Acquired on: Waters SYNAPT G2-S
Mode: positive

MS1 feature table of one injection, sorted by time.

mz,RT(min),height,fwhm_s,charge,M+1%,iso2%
177.957,0.15,1.7e2,27,-,-,-
284.898,0.15,1.2e2,13,-,-,-
304.892,0.16,1.2e2,17,-,-,-
144.992,0.16,1.1e2,10,-,-,-
206.928,0.19,1.7e2,12,-,-,-
209.948,0.21,3.4e2,7,-,-,-
430.242,0.21,1.1e2,19,-,-,-
132.003,0.21,1.0e2,14,-,-,-
217.859,0.23,1.5e2,12,-,-,-
270.886,0.24,1.5e2,7,-,-,-
279.865,0.26,1.8e2,15,-,-,-
189.945,0.26,1.0e2,12,-,-,-
210.937,0.28,1.2e2,7,-,-,-
210.949,0.29,2.1e2,22,-,-,-
186.964,0.29,1.7e2,23,-,-,-
156.982,0.29,1.1e2,17,-,-,-
303.882,0.29,1.0e2,10,-,-,-
295.193,0.31,1.3e2,16,-,-,-
210.946,0.34,1.4e2,12,-,-,-
213.159,0.34,1.4e2,17,-,-,-
298.881,0.34,1.2e2,6,-,-,-
156.077,0.34,1.2e2,14,-,-,-
194.942,0.34,1.2e2,14,-,-,-
184.957,0.34,1.0e2,23,-,-,-
153.959,0.36,1.6e2,11,-,-,-
216.941,0.37,2.4e2,13,-,-,-
296.907,0.37,1.5e2,15,-,-,-
175.971,0.37,1.3e2,14,-,-,-
211.930,0.37,1.1e2,12,-,-,-
218.938,0.39,1.7e2,14,-,-,-
155.154,0.39,1.7e2,36,-,-,-
138.971,0.39,1.5e2,20,-,-,-
232.928,0.39,1.1e2,19,-,-,-
139.986,0.41,3.8e2,22,-,-,-
256.897,0.41,1.4e2,18,-,-,-
208.986,0.41,1.1e2,16,-,-,-
153.066,0.42,1.8e2,11,-,-,-
258.150,0.42,1.8e2,12,-,-,-
248.968,0.42,1.2e2,17,-,-,-
132.003,0.42,1.0e2,8,-,-,-
183.932,0.42,1.0e2,8,-,-,-
269.919,0.44,1.7e2,11,-,-,-
282.221,0.44,1.5e2,44,-,-,-
285.278,0.44,1.0e2,17,-,-,-
222.112,0.46,3.2e2,11,-,-,-
293.108,0.46,1.7e2,37,-,-,-
167.021,0.46,1.3e2,6,-,-,-
203.003,0.46,1.0e2,9,-,-,-
193.908,0.52,1.2e2,9,-,-,-
221.895,0.52,1.2e2,10,-,-,-
313.847,0.54,1.6e2,16,-,-,-
137.964,0.55,6.4e2,15,-,-,-
155.975,0.55,5.7e2,19,-,-,-
211.940,0.55,2.9e2,33,-,-,-
140.951,0.55,2.2e2,13,-,-,-
267.899,0.55,1.7e2,18,-,-,-
286.886,0.55,1.6e2,9,-,-,-
221.936,0.55,1.5e2,5,-,-,-
138.971,0.55,1.4e2,8,-,-,-
236.846,0.55,1.0e2,7,-,-,-
209.951,0.57,7.5e2,8,-,-,-
241.884,0.57,6.0e2,8,1,29,22
174.900,0.57,3.4e2,6,-,-,-
160.966,0.57,3.0e2,8,-,-,-
254.891,0.57,3.0e2,7,-,-,-
270.888,0.57,2.9e2,8,-,-,-
203.904,0.57,2.9e2,4,-,-,-
263.868,0.57,2.8e2,10,-,-,-
236.833,0.57,2.7e2,5,-,-,-
208.913,0.57,2.6e2,7,-,-,-
279.866,0.57,2.2e2,9,-,-,-
171.977,0.57,2.1e2,9,-,-,-
294.849,0.57,2.0e2,12,-,-,-
157.974,0.57,2.0e2,9,-,-,-
125.963,0.57,1.9e2,25,-,-,-
293.849,0.57,1.8e2,20,-,-,-
186.900,0.57,1.6e2,4,-,-,-
189.945,0.57,1.6e2,7,-,-,-
145.955,0.57,1.6e2,9,-,-,-
262.861,0.57,1.6e2,20,-,-,-
249.939,0.57,1.5e2,17,-,-,-
336.864,0.57,1.4e2,16,-,-,-
132.958,0.57,1.4e2,9,-,-,-
239.891,0.57,1.3e2,10,-,-,-
277.880,0.57,1.2e2,8,-,-,-
296.866,0.57,1.1e2,14,-,-,-
173.931,0.57,1.0e2,7,-,-,-
116.972,0.59,3.1e3,5,-,-,-
159.969,0.59,3.0e3,6,-,-,-
218.867,0.59,2.8e3,5,-,-,-
230.890,0.59,2.4e3,6,1,24,-
264.872,0.59,1.9e3,5,-,-,-
287.888,0.59,1.7e3,5,1,15,-
244.867,0.59,1.5e3,5,-,-,-
141.983,0.59,1.3e3,6,1,12,19
118.968,0.59,1.2e3,5,-,-,-
258.886,0.59,1.2e3,6,-,-,-
318.792,0.59,1.2e3,5,-,-,-
213.888,0.59,1.2e3,6,1,11,-
111.968,0.59,1.0e3,5,-,-,-
100.957,0.59,1.0e3,5,-,-,-
259.893,0.59,9.6e2,6,-,-,-
219.935,0.59,8.0e2,8,-,-,-
231.899,0.59,7.7e2,8,-,-,-
236.877,0.59,7.2e2,6,-,-,-
296.844,0.59,7.0e2,6,-,-,-
254.857,0.59,6.7e2,5,-,-,-
139.963,0.59,6.3e2,6,-,-,-
260.889,0.59,5.9e2,6,-,-,-
127.979,0.59,5.8e2,8,-,-,-
172.862,0.59,5.7e2,8,-,-,-
220.868,0.59,5.3e2,5,-,-,-
248.900,0.59,5.2e2,8,-,-,-
278.834,0.59,5.0e2,6,-,-,-
276.896,0.59,5.0e2,6,-,-,-
250.859,0.59,4.6e2,5,-,-,-
206.917,0.59,4.3e2,6,-,-,-
154.990,0.59,4.3e2,8,-,-,-
149.953,0.59,4.0e2,5,-,-,-
202.895,0.59,4.0e2,7,-,-,-
190.872,0.59,3.9e2,5,-,-,-
145.990,0.59,3.8e2,7,-,-,-
352.192,0.59,3.8e2,8,-,-,-
216.872,0.59,3.7e2,4,-,-,-
217.860,0.59,3.6e2,6,-,-,-
114.957,0.59,3.4e2,5,-,-,-
280.871,0.59,3.3e2,11,-,-,-
293.845,0.59,3.3e2,7,-,-,-
117.960,0.59,3.3e2,5,-,-,-
129.979,0.59,3.2e2,6,-,-,-
363.788,0.59,3.1e2,3,-,-,-
302.820,0.59,3.0e2,8,-,-,-
314.853,0.59,3.0e2,7,-,-,-
201.865,0.59,2.9e2,6,-,-,-
286.891,0.59,2.8e2,11,-,-,-
247.943,0.59,2.8e2,8,-,-,-
112.968,0.59,2.8e2,7,-,-,-
178.909,0.59,2.8e2,7,-,-,-
298.843,0.59,2.7e2,5,-,-,-
182.985,0.59,2.7e2,8,-,-,-
295.883,0.59,2.7e2,7,-,-,-
290.887,0.59,2.7e2,8,-,-,-
224.928,0.59,2.6e2,10,-,-,-
334.871,0.59,2.6e2,4,-,-,-
185.893,0.59,2.5e2,7,-,-,-
148.962,0.59,2.5e2,6,-,-,-
238.882,0.59,2.4e2,5,-,-,-
295.840,0.59,2.4e2,6,-,-,-
284.893,0.59,2.3e2,8,-,-,-
208.883,0.59,2.3e2,8,-,-,-
158.972,0.59,2.2e2,7,-,-,-
235.870,0.59,2.2e2,11,-,-,-
270.886,0.59,2.1e2,19,-,-,-
285.871,0.59,2.1e2,11,-,-,-
256.893,0.59,2.1e2,9,-,-,-
108.960,0.59,2.0e2,10,-,-,-
126.968,0.59,1.9e2,5,-,-,-
144.983,0.59,1.8e2,12,-,-,-
195.932,0.59,1.7e2,10,-,-,-
228.896,0.59,1.5e2,5,-,-,-
347.819,0.59,1.5e2,9,-,-,-
311.166,0.59,1.5e2,12,-,-,-
102.948,0.59,1.5e2,13,-,-,-
242.883,0.59,1.5e2,11,-,-,-
292.887,0.59,1.4e2,11,-,-,-
226.875,0.59,1.4e2,9,-,-,-
128.019,0.59,1.4e2,13,-,-,-
130.953,0.59,1.3e2,10,-,-,-
285.853,0.59,1.3e2,6,-,-,-
105.963,0.60,3.2e2,6,-,-,-
151.950,0.60,2.4e2,5,-,-,-
216.099,0.60,2.4e2,6,-,-,-
220.904,0.60,2.1e2,9,-,-,-
286.896,0.60,2.0e2,17,-,-,-
298.880,0.60,1.7e2,34,-,-,-
291.866,0.60,1.6e2,6,-,-,-
156.890,0.60,1.5e2,27,-,-,-
217.941,0.60,1.5e2,16,-,-,-
290.891,0.60,1.4e2,10,-,-,-
275.870,0.60,1.2e2,11,-,-,-
232.946,0.60,1.2e2,14,-,-,-
339.871,0.60,1.1e2,5,-,-,-
175.919,0.60,1.1e2,10,-,-,-
257.878,0.60,1.1e2,8,-,-,-
313.904,0.63,1.8e2,16,-,-,-
254.870,0.63,1.4e2,24,-,-,-
153.959,0.63,1.4e2,21,-,-,-
226.952,0.65,5.8e2,6,-,-,-
172.095,0.65,3.3e2,4,-,-,-
158.963,0.65,2.6e2,16,-,-,-
304.896,0.65,2.4e2,5,-,-,-
203.052,0.65,2.4e2,7,-,-,-
301.140,0.65,1.1e2,13,-,-,-
257.147,0.67,5.8e2,7,-,-,-
164.128,0.67,5.0e2,9,-,-,-
286.920,0.67,2.0e2,55,-,-,-
207.946,0.67,1.1e2,13,-,-,-
272.879,0.68,2.2e2,27,-,-,-
276.902,0.68,2.1e2,16,-,-,-
190.943,0.68,2.0e2,6,-,-,-
279.863,0.68,2.0e2,34,-,-,-
300.879,0.68,1.5e2,8,-,-,-
130.159,0.68,1.4e2,14,-,-,-
160.916,0.70,1.5e2,9,-,-,-
141.936,0.70,1.5e2,26,-,-,-
196.133,0.70,1.4e2,14,-,-,-
106.992,0.70,1.3e2,21,-,-,-
183.932,0.70,1.2e2,13,-,-,-
252.144,0.72,2.1e2,5,-,-,-
206.919,0.72,1.9e2,7,-,-,-
193.907,0.72,1.6e2,31,-,-,-
139.050,0.72,1.0e2,11,-,-,-
189.937,0.73,1.8e2,14,-,-,-
125.986,0.73,1.3e2,63,-,-,-
217.858,0.73,1.3e2,7,-,-,-
114.091,0.73,1.0e2,5,-,-,-
240.891,0.73,1.0e2,8,-,-,-
138.972,0.75,2.2e2,9,-,-,-
309.936,0.75,1.6e2,11,-,-,-
245.078,0.75,1.4e2,41,-,-,-
172.941,0.75,1.4e2,6,-,-,-
273.891,0.75,1.2e2,13,-,-,-
273.877,0.75,1.1e2,18,-,-,-
177.949,0.78,3.1e2,28,-,-,-
148.018,0.78,1.7e2,9,-,-,-
223.906,0.78,1.3e2,26,-,-,-
293.842,0.80,1.3e2,11,-,-,-
268.912,0.80,1.3e2,6,-,-,-
195.120,0.80,1.2e2,11,-,-,-
149.940,0.81,1.3e3,4,-,-,-
151.938,0.81,4.8e2,4,-,-,-
150.112,0.81,4.6e2,9,-,-,-
172.956,0.81,4.0e2,6,-,-,-
220.862,0.81,3.0e2,9,-,-,-
142.964,0.81,2.6e2,29,-,-,-
277.861,0.81,2.5e2,6,-,-,-
236.834,0.81,2.2e2,7,-,-,-
158.972,0.81,1.8e2,22,-,-,-
156.077,0.81,1.2e2,18,-,-,-
220.179,0.81,1.2e2,44,-,-,-
242.921,0.81,1.1e2,7,-,-,-
253.835,0.81,1.1e2,4,-,-,-
150.935,0.81,1.1e2,5,-,-,-
393.216,0.81,1.0e2,15,-,-,-
198.958,0.83,1.8e2,14,-,-,-
143.997,0.83,1.0e2,7,-,-,-
131.083,0.85,1.3e2,83,-,-,-
189.942,0.85,1.1e2,12,-,-,-
162.937,0.86,2.0e2,123,-,-,-
144.997,0.86,1.8e2,96,-,-,-
259.963,0.86,1.6e2,70,-,-,-
268.909,0.86,1.6e2,9,-,-,-
337.830,0.86,1.4e2,11,-,-,-
190.996,0.86,1.3e2,12,-,-,-
114.958,0.86,1.3e2,18,-,-,-
210.951,0.88,1.6e2,61,-,-,-
208.955,0.88,1.5e2,6,-,-,-
237.908,0.88,1.5e2,22,-,-,-
256.900,0.88,1.4e2,7,-,-,-
144.992,0.88,1.4e2,13,-,-,-
260.889,0.88,1.2e2,16,-,-,-
226.925,0.88,1.2e2,9,-,-,-
232.925,0.90,1.3e2,13,-,-,-
154.967,0.90,1.2e2,27,-,-,-
197.988,0.90,1.2e2,15,-,-,-
248.966,0.90,1.1e2,20,-,-,-
319.860,0.90,1.0e2,19,-,-,-
142.960,0.93,1.6e2,15,-,-,-
209.951,0.94,4.8e2,78,-,-,-
275.888,0.94,2.1e2,32,-,-,-
240.884,0.94,1.5e2,10,-,-,-
189.961,0.94,1.3e2,72,-,-,-
185.114,0.94,1.1e2,27,-,-,-
181.928,0.94,1.0e2,5,-,-,-
247.892,0.96,1.7e2,9,-,-,-
269.916,0.96,1.6e2,31,-,-,-
176.981,0.96,1.2e2,16,-,-,-
254.868,0.96,1.1e2,39,-,-,-
138.971,0.98,1.8e2,17,-,-,-
290.089,0.98,1.4e2,6,-,-,-
121.065,0.98,1.3e2,15,-,-,-
220.906,0.98,1.3e2,18,-,-,-
172.976,0.98,1.2e2,18,-,-,-
217.958,0.98,1.2e2,19,-,-,-
293.846,0.98,1.2e2,16,-,-,-
328.878,0.98,1.2e2,10,-,-,-
218.930,0.98,1.1e2,6,-,-,-
189.936,0.98,1.1e2,16,-,-,-
296.904,0.99,1.4e2,23,-,-,-
228.894,0.99,1.2e2,9,-,-,-
265.904,0.99,1.2e2,5,-,-,-
210.902,0.99,1.1e2,7,-,-,-
271.892,0.99,1.0e2,21,-,-,-
278.834,0.99,1.0e2,21,-,-,-
190.945,1.01,2.0e2,22,-,-,-
196.133,1.01,1.3e2,9,-,-,-
236.879,1.01,1.2e2,12,-,-,-
189.946,1.01,1.1e2,17,-,-,-
285.874,1.01,1.0e2,18,-,-,-
302.819,1.01,1.0e2,20,-,-,-
179.128,1.03,1.9e2,11,-,-,-
272.873,1.03,1.8e2,7,-,-,-
195.121,1.03,1.3e2,10,-,-,-
182.984,1.03,1.2e2,23,-,-,-
274.879,1.04,1.7e2,18,-,-,-
313.904,1.04,1.1e2,22,-,-,-
177.957,1.07,1.8e2,27,-,-,-
225.911,1.07,1.4e2,10,-,-,-
196.001,1.07,1.4e2,70,-,-,-
208.986,1.07,1.1e2,29,-,-,-
225.129,1.07,1.0e2,10,-,-,-
219.174,1.09,3.6e2,56,-,-,-
140.962,1.09,2.5e2,82,-,-,-
195.958,1.09,1.9e2,36,-,-,-
276.899,1.09,1.7e2,10,-,-,-
220.114,1.09,1.2e2,9,-,-,-
132.003,1.11,1.8e2,22,-,-,-
234.947,1.11,1.8e2,13,-,-,-
161.132,1.11,1.5e2,32,-,-,-
156.077,1.11,1.1e2,9,-,-,-
132.976,1.11,1.1e2,13,-,-,-
206.927,1.11,1.1e2,7,-,-,-
298.837,1.11,1.1e2,14,-,-,-
173.930,1.11,1.1e2,17,-,-,-
244.867,1.11,1.1e2,17,-,-,-
107.951,1.11,1.0e2,25,-,-,-
247.864,1.11,1.0e2,9,-,-,-
144.959,1.11,1.0e2,13,-,-,-
198.985,1.12,2.0e2,61,-,-,-
190.995,1.12,1.3e2,32,-,-,-
199.942,1.12,1.2e2,9,-,-,-
230.932,1.12,1.2e2,10,-,-,-
186.967,1.12,1.1e2,13,-,-,-
112.053,1.14,1.8e2,21,-,-,-
264.872,1.14,1.6e2,66,-,-,-
235.169,1.14,1.4e2,62,-,-,-
216.098,1.14,1.4e2,23,-,-,-
208.957,1.14,1.4e2,10,-,-,-
168.014,1.14,1.4e2,14,-,-,-
205.932,1.14,1.4e2,17,-,-,-
197.988,1.14,1.3e2,65,-,-,-
136.035,1.14,1.1e2,7,-,-,-
291.867,1.14,1.0e2,9,-,-,-
198.959,1.14,1.0e2,10,-,-,-
220.904,1.16,1.6e2,22,-,-,-
155.155,1.16,1.2e2,17,-,-,-
286.890,1.16,1.1e2,31,-,-,-
144.993,1.17,1.6e2,24,-,-,-
290.890,1.17,1.1e2,13,-,-,-
150.014,1.17,1.0e2,15,-,-,-
296.845,1.19,2.6e2,52,-,-,-
180.947,1.19,1.8e2,30,-,-,-
258.150,1.19,1.5e2,25,-,-,-
240.887,1.19,1.4e2,24,-,-,-
186.967,1.19,1.1e2,13,-,-,-
195.931,1.19,1.0e2,20,-,-,-
172.861,1.19,1.0e2,8,-,-,-
218.938,1.22,2.0e2,26,-,-,-
190.945,1.22,2.0e2,22,-,-,-
298.881,1.22,1.7e2,12,-,-,-
201.887,1.22,1.4e2,21,-,-,-
393.219,1.22,1.3e2,65,-,-,-
234.934,1.24,1.7e2,34,-,-,-
172.941,1.24,1.5e2,5,-,-,-
195.961,1.24,1.5e2,8,-,-,-
300.876,1.24,1.2e2,13,-,-,-
212.964,1.25,1.7e2,31,-,-,-
290.073,1.25,1.5e2,13,-,-,-
143.040,1.25,1.1e2,51,-,-,-
254.868,1.25,1.1e2,39,-,-,-
277.865,1.25,1.0e2,19,-,-,-
276.897,1.27,1.3e2,23,-,-,-
266.883,1.27,1.3e2,6,-,-,-
334.874,1.27,1.2e2,22,-,-,-
297.876,1.27,1.1e2,11,-,-,-
270.914,1.27,1.0e2,19,-,-,-
217.860,1.29,2.4e2,10,-,-,-
293.109,1.29,1.4e2,9,-,-,-
220.180,1.29,1.4e2,14,-,-,-
205.929,1.29,1.1e2,8,-,-,-
276.873,1.29,1.1e2,12,-,-,-
203.904,1.29,1.0e2,13,-,-,-
128.986,1.29,1.0e2,14,-,-,-
232.944,1.30,2.1e2,56,-,-,-
268.911,1.30,1.8e2,31,-,-,-
153.959,1.30,1.2e2,9,-,-,-
285.280,1.30,1.2e2,9,-,-,-
134.942,1.32,6.4e2,195,-,-,-
186.964,1.32,1.4e2,48,-,-,-
234.950,1.34,2.4e2,55,-,-,-
267.951,1.34,2.0e2,32,-,-,-
172.152,1.34,1.5e2,62,-,-,-
262.861,1.34,1.4e2,27,-,-,-
309.203,1.34,1.3e2,53,-,-,-
141.071,1.34,1.3e2,30,-,-,-
168.955,1.34,1.3e2,17,-,-,-
295.193,1.34,1.1e2,9,-,-,-
112.968,1.37,1.9e2,10,-,-,-
296.840,1.37,1.3e2,14,-,-,-
242.885,1.37,1.3e2,16,-,-,-
